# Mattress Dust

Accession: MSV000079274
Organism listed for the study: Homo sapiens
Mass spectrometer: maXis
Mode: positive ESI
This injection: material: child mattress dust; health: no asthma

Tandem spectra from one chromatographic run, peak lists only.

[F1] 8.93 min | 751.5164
strong (>30%): 751.5153
weak (<5%): 133.0874

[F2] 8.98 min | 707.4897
strong (>30%): 707.4876
weak (<5%): 133.0859

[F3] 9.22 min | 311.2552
strong (>30%): 311.2555

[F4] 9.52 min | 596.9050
strong (>30%): 133.0845 177.1124 333.1846 166.0885 144.0767 421.2325
medium (5-30%): 188.0990

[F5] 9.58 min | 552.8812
strong (>30%): 177.1140 333.1884 133.0870 166.0895 144.0755 188.1044
medium (5-30%): 199.1347

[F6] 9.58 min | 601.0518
strong (>30%): 177.1116 144.0774 188.1035 133.0880 166.0909 333.1913 599.3760
medium (5-30%): 210.1187 377.2151 124.0789

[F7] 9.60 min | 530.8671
strong (>30%): 133.0858 144.0766 177.1124 529.3654 377.2134 166.0881 188.1046 333.1846
medium (5-30%): 199.0915 375.1956

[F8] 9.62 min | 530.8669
strong (>30%): 133.0873 144.0774 177.1120 289.1599 333.1887
medium (5-30%): 529.3565 102.0692 221.1375 217.1030

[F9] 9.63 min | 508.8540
strong (>30%): 133.0866 333.1880 177.1105 463.2508 166.0884 144.0778 289.1584 377.2180

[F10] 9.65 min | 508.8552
strong (>30%): 133.0881 144.0786 177.1112 377.2163 333.1884 419.2328 378.2133 102.0698

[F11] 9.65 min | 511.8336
strong (>30%): 511.8356
medium (5-30%): 177.1140 397.2681 481.2627 455.3091 188.1029

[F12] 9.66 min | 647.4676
strong (>30%): 647.4662
weak (<5%): 645.4525

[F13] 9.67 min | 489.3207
strong (>30%): 489.3203
medium (5-30%): 487.3614 481.2634 333.1924 133.0864 289.1624 177.1096 166.0908
weak (<5%): 419.2280 144.0779

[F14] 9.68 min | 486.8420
strong (>30%): 144.0766 177.1113 133.0869 485.3412 333.1919 377.2103 471.3335 399.2700 289.1582 221.1410

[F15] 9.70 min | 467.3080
strong (>30%): 467.3057
medium (5-30%): 177.1110 377.2171 133.0854
weak (<5%): 464.2997

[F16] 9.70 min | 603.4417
strong (>30%): 603.4426

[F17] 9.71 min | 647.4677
strong (>30%): 647.4681

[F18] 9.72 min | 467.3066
strong (>30%): 467.3069
medium (5-30%): 133.0867 377.2105 465.3042

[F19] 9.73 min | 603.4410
strong (>30%): 603.4415
weak (<5%): 601.4364

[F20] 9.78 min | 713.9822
strong (>30%): 133.0878 166.0919 144.0783 221.1372
medium (5-30%): 177.1132 188.1030 377.2147 124.0820 427.3013 333.1901

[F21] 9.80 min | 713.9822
strong (>30%): 177.1134 166.0892 133.0876 144.0768 421.2411
medium (5-30%): 322.2361 221.1375

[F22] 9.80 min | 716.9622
strong (>30%): 716.9598
medium (5-30%): 421.2386 144.0762 133.0864 188.1032 166.0880

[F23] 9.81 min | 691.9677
strong (>30%): 133.0864 144.0789 166.0897 188.1058 177.1127 377.2090 210.1134 421.2426 333.1882
medium (5-30%): 221.1406

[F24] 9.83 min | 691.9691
strong (>30%): 177.1144 188.1039 377.2108 133.0854 144.0759
medium (5-30%): 221.1399 333.1870 443.2861 421.2405 111.1147

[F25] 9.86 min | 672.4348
strong (>30%): 672.4337
medium (5-30%): 177.1110 133.0849 144.0779 333.1920
weak (<5%): 377.2084 221.1380 357.3300 421.2305 166.0917

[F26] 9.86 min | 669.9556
strong (>30%): 133.0872 177.1129 166.0911 144.0772 333.1907
medium (5-30%): 221.1387

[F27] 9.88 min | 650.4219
strong (>30%): 647.4696 650.4214 648.4743
medium (5-30%): 144.0767 177.1120 133.0882 166.0897
weak (<5%): 419.2253 188.1066 455.3372

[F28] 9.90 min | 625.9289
strong (>30%): 177.1135 133.0872 283.2660 144.0778 221.1417 166.0887
medium (5-30%): 421.2336 188.1006 613.3526 102.0678

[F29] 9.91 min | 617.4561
strong (>30%): 617.4581
weak (<5%): 144.5788

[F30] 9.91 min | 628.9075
strong (>30%): 628.9073
medium (5-30%): 144.0773 283.2587 177.1144 175.0961 133.0881 284.2715
weak (<5%): 166.0891 377.2071 188.1004

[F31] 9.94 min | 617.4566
strong (>30%): 617.4563

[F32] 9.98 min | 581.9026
strong (>30%): 283.2633 133.0872 177.1113
medium (5-30%): 166.0867 333.1915 221.1417 421.2457 134.0899 289.1548 284.2610

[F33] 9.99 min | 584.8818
strong (>30%): 584.8823
medium (5-30%): 283.2612 177.1140 284.2676 333.1905 377.2111 311.2924 499.2605

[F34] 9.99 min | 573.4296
strong (>30%): 573.4316

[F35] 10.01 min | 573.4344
strong (>30%): 573.4330

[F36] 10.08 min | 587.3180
strong (>30%): 587.3151
medium (5-30%): 467.3580 507.3612
weak (<5%): 468.3794

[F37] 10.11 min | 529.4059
strong (>30%): 529.4056
weak (<5%): 213.9329

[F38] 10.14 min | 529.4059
strong (>30%): 529.4050

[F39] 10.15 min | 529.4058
strong (>30%): 529.4052

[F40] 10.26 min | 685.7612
strong (>30%): 685.7587
medium (5-30%): 144.0768 133.0863 177.1121 188.1017 166.0902 221.1360 377.2135 289.1574 421.2450

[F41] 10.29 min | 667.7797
strong (>30%): 133.0869 144.0776 177.1131 166.0903 188.1034 102.0674 221.1377
medium (5-30%): 421.2406 210.1195 333.1866

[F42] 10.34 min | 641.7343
strong (>30%): 641.7349 133.0873 377.2140
medium (5-30%): 144.0774 177.1125 166.0905 188.1035 421.2385 232.1313 221.1366

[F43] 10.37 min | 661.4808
strong (>30%): 661.4796

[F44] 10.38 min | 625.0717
strong (>30%): 144.0775 177.1127 133.0867 377.2133 166.0908 333.1849 421.2390 419.2221 210.1145
medium (5-30%): 232.1304

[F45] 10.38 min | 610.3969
strong (>30%): 133.0863 177.1139 144.0773 377.2155 333.1855 166.0902
medium (5-30%): 421.2380 221.1432 124.0834 457.3127

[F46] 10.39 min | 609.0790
strong (>30%): 133.0873 177.1131 144.0763 188.1031 166.0906 210.1143 377.2140
medium (5-30%): 221.1382 333.1879 124.0809

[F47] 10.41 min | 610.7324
strong (>30%): 133.0871 177.1129 144.0784 333.1866
medium (5-30%): 377.2120 221.1351 117.0940 254.1472 166.0889 146.0944

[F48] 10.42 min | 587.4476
strong (>30%): 587.4465
medium (5-30%): 144.0741 585.4503 133.0864
weak (<5%): 177.1143 377.2174

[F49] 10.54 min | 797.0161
strong (>30%): 797.0149
medium (5-30%): 166.0910 177.1129 133.0874 188.1034 377.2115 333.1927 221.1448 794.5400
weak (<5%): 144.0764

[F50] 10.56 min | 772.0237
strong (>30%): 177.1142 133.0869 144.0757 166.0894 421.2337
medium (5-30%): 221.1405 377.2100 210.1175 188.1019 232.1295

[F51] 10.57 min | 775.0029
strong (>30%): 774.9996
medium (5-30%): 133.0875 188.1002 166.0912 177.1102 144.0780 377.2094 314.2427 221.1394
weak (<5%): 772.5417

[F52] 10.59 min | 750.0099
strong (>30%): 144.0747 177.1120 188.1016 133.0857 377.2119 166.0882 221.1372 210.1193 421.2389 750.0146

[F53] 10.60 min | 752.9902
strong (>30%): 752.9901
medium (5-30%): 177.1149 166.0903 144.0771 421.2382 221.1385 133.0889 377.2195
weak (<5%): 188.1046 750.0140

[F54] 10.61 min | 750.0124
strong (>30%): 133.0867 177.1131 144.0772 166.0917 188.1026 221.1414 377.2106 421.2368 333.1848 178.1176

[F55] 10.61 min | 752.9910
strong (>30%): 752.9897
medium (5-30%): 177.1131 166.0893 221.1391 377.2151 133.0899 188.0995
weak (<5%): 469.3466 419.2202 421.2373

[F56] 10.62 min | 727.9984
strong (>30%): 133.0862 177.1120 166.0898 377.2165 188.1019 221.1379
medium (5-30%): 232.1297 144.0766 117.0911 333.1877

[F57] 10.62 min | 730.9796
strong (>30%): 730.9771
medium (5-30%): 144.0775 133.0873 177.1120 421.2387 166.0898 188.1018
weak (<5%): 221.1395 210.1158

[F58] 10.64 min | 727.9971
strong (>30%): 133.0861 177.1124 166.0894 188.1014 221.1366 144.0766
medium (5-30%): 265.1643 210.1142 501.3364 377.2144

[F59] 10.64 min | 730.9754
strong (>30%): 730.9771
medium (5-30%): 333.1857 177.1145 166.0909 144.0755 133.0858 188.1009
weak (<5%): 463.2484 728.9875 221.1317

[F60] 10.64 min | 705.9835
strong (>30%): 133.0867 177.1126 166.0913 188.1031 144.0764 333.1895 421.2408 210.1169
medium (5-30%): 358.2730 287.1435

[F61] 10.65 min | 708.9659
strong (>30%): 708.9613
medium (5-30%): 166.0896 177.1136
weak (<5%): 188.1034 133.0874 144.0774 377.2140 421.2456 529.3769 221.1379

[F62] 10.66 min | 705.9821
strong (>30%): 177.1110 133.0865 144.0762 166.0879 377.2141 421.2356 221.1376 188.1013 333.1871 210.1130

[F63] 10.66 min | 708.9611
strong (>30%): 708.9604
medium (5-30%): 144.0757 166.0876
weak (<5%): 377.2150 133.0885 421.2396 210.1156 177.1126 333.1835 221.1389

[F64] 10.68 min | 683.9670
strong (>30%): 133.0873 177.1134 144.0772 166.0909 377.2104 210.1128 421.2408 188.1039 221.1364
medium (5-30%): 175.0950

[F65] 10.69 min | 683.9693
strong (>30%): 133.0863 177.1116 144.0774 166.0895 377.2158
medium (5-30%): 134.0903 421.2402 221.1382 188.1043 210.1124

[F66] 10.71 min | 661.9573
strong (>30%): 177.1122 133.0865 188.1013 166.0892 144.0771 333.1890 421.2346
medium (5-30%): 377.2104 221.1384 265.1683

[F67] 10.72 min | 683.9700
strong (>30%): 144.0750 177.1109 133.0887 221.1371 166.0886 124.0801
medium (5-30%): 134.0914 265.1688 375.2093 334.1889

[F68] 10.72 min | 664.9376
strong (>30%): 664.9353
medium (5-30%): 133.0865 177.1135
weak (<5%): 166.0910 221.1390 144.0773 421.2414 377.2143 333.1875 188.1007

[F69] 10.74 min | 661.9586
strong (>30%): 133.0872 659.4684 177.1136 166.0904 144.0764 377.2147 333.1847 221.1373 188.1036 421.2427

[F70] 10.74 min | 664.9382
strong (>30%): 664.9379
medium (5-30%): 133.0866 166.0909 177.1128 333.1909 144.0793
weak (<5%): 188.1018 377.2149 421.2380 662.9157

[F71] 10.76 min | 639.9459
strong (>30%): 133.0869 177.1132 144.0769
medium (5-30%): 377.2184 188.1027 166.0922 421.2420 221.1375 333.1892 613.3387

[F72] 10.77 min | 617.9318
strong (>30%): 615.4399 177.1147 166.0901 133.0868 144.0773 221.1385 188.1013 421.2418 613.3469 377.2114

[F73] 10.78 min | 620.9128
strong (>30%): 620.9100
medium (5-30%): 144.0769 177.1131 166.0905
weak (<5%): 133.0868 613.3393 188.1037 377.2129 333.1870 221.1376

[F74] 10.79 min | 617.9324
strong (>30%): 177.1123 133.0859 144.0771 166.0903 377.2131 615.4399 221.1399 333.1880 188.1013
medium (5-30%): 613.3446

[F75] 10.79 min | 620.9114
strong (>30%): 620.9106
medium (5-30%): 144.0781 177.1130
weak (<5%): 166.0904 377.2142 133.0863 333.1916 188.1037 421.2418 221.1368

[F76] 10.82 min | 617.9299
strong (>30%): 177.1112 133.0876 144.0777 166.0893 333.1888 188.1010 221.1395 421.2423 377.2131
medium (5-30%): 124.0842

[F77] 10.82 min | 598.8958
strong (>30%): 598.8970
medium (5-30%): 166.0910 177.1130
weak (<5%): 421.2342 133.0865 188.1014 333.1854 144.0795 377.2155 210.1160

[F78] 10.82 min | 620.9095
strong (>30%): 620.9100
medium (5-30%): 133.0839 166.0889 144.0776

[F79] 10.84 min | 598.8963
strong (>30%): 598.8960
medium (5-30%): 177.1121 166.0923 144.0773 221.1396 199.0882 421.2387 188.1044
weak (<5%): 133.0856 525.2789

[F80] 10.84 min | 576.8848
strong (>30%): 576.8821
medium (5-30%): 144.0773 569.3069 133.0905 166.0907 177.1106 421.2372
weak (<5%): 221.1362 377.2170 515.3466

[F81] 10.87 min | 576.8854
strong (>30%): 576.8846
medium (5-30%): 133.0874 144.0773 166.0914 377.2107
weak (<5%): 333.1805 499.3577 177.1089

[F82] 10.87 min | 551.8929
strong (>30%): 166.0897 177.1124 133.0886 377.2141 144.0774 221.1442 525.2896 333.1866

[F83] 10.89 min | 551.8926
strong (>30%): 177.1138 144.0775 166.0897 133.0870 333.1848 421.2353 525.2858
medium (5-30%): 210.1189 188.1033 463.2508

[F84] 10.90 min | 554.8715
strong (>30%): 554.8698
medium (5-30%): 144.0782 421.2393 166.0931 177.1121 133.0876 188.1062 377.2103

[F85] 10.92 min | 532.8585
strong (>30%): 532.8555
medium (5-30%): 133.0871 377.2149 144.0776 177.1112 188.1009 166.0893 483.3560
weak (<5%): 526.2943 131.0740

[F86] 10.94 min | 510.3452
strong (>30%): 510.3415
medium (5-30%): 144.0780 481.2536 177.1140 463.2594 221.1368 287.1495 421.2340 377.2143

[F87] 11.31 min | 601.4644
strong (>30%): 601.4648
weak (<5%): 599.4469

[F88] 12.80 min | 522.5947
strong (>30%): 522.5931

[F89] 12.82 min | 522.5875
strong (>30%): 522.5948
